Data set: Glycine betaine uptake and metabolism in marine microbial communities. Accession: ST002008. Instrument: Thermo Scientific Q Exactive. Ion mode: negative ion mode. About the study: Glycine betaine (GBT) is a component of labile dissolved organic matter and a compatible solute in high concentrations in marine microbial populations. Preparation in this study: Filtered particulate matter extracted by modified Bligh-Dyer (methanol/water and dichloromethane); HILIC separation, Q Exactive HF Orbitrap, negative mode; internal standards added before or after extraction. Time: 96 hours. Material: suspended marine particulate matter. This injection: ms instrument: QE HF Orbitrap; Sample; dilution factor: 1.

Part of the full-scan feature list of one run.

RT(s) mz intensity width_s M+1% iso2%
872 118.040 7.1e5 9 - -
872 123.055 7.0e5 4 - -
872 157.051 6.7e5 5 - -
872 108.019 6.5e5 5 - -
872 110.035 6.4e5 3 - -
872 130.040 6.3e5 4 - -
872 95.024 6.2e5 4 - -
872 124.051 6.1e5 6 - -
872 133.051 5.8e5 6 - -
872 186.078 5.2e5 6 - -
872 175.062 4.8e5 4 - -
872 99.019 4.6e5 4 - -
872 111.055 4.5e5 3 - -
872 189.078 4.4e5 6 - -
872 162.067 4.2e5 5 - -
872 147.067 4.1e5 3 - -
872 97.040 4.1e5 6 - -
872 138.066 4.0e5 5 - -
872 125.035 3.8e5 4 - -
872 161.046 3.2e5 5 - -
872 144.056 3.2e5 4 - -
872 137.035 3.1e5 7 - -
872 146.035 2.9e5 4 - -
872 190.073 2.8e5 5 - -
872 114.019 2.7e5 14 - -
872 146.071 2.5e5 7 - -
872 96.008 2.5e5 22 - -
872 152.046 1.8e5 12 - -
872 161.082 1.4e5 7 - -
873 78.918 9.7e4 11 - -
874 61.027 3.1e5 23 - -
875 61.008 1.7e5 17 - -
875 210.059 1.4e5 16 - -
876 175.024 2.2e5 10 - -
876 188.954 1.4e5 15 - -
877 61.998 2.0e5 8 - -
878 227.962 2.1e5 18 - -
879 60.870 7.7e5 9 - -
880 101.023 1.5e5 15 - -
882 60.870 7.5e5 3 - -
883 129.091 2.1e5 19 - -
883 280.906 1.3e5 6 - -
883 76.969 1.3e5 9 - -
883 214.080 1.0e5 16 - -
883 133.984 8.8e4 6 - -
884 117.018 2.1e5 25 - -
884 166.054 1.2e5 40 - -
885 107.024 9.1e5 6 - -
885 95.024 9.1e5 4 - -
885 82.040 8.8e5 4 - -
885 186.078 8.5e5 6 - -
885 175.062 8.3e5 7 - -
885 118.040 8.2e5 7 - -
885 150.066 8.1e5 11 - -
885 82.029 8.0e5 10 - -
885 110.035 7.9e5 6 - -
885 124.051 6.9e5 6 - -
885 147.067 6.9e5 6 - -
885 177.077 6.6e5 6 - -
885 149.046 6.5e5 6 - -
885 108.019 6.2e5 5 - -
885 138.066 5.9e5 7 - -
885 162.066 5.6e5 8 - -
885 189.078 5.2e5 9 - -
885 187.062 5.2e5 7 - -
885 121.040 5.1e5 6 - -
885 144.056 5.1e5 8 - -
885 198.078 4.9e5 6 - -
885 172.062 4.9e5 10 - -
885 202.073 4.4e5 6 - -
885 93.008 4.3e5 9 - -
885 146.071 4.2e5 6 - -
885 190.073 4.2e5 8 - -
885 216.089 4.0e5 8 - -
885 173.082 3.9e5 8 - -
885 116.024 3.8e5 9 - -
885 201.078 3.8e5 7 - -
885 125.034 3.8e5 7 - -
885 160.051 3.6e5 11 - -
885 161.046 3.6e5 11 - -
885 111.019 3.5e5 8 - -
885 166.061 3.5e5 11 - -
885 184.062 3.4e5 7 - -
885 119.024 3.4e5 9 - -
885 210.078 3.0e5 13 - -
885 108.056 2.9e5 9 - -
885 164.046 2.7e5 12 - -
885 134.071 2.7e5 12 - -
885 225.089 2.7e5 6 - -
885 140.046 2.7e5 9 - -
885 135.067 2.5e5 10 - -
885 200.094 2.2e5 10 - -
885 160.062 2.1e5 7 - -
885 203.093 2.0e5 10 - -
885 88.003 2.0e5 61 - -
885 165.077 1.9e5 11 - -
885 72.008 1.6e5 12 - -
885 164.082 1.6e5 9 - -
886 60.957 3.6e5 40 - -
886 89.013 2.0e5 9 - -
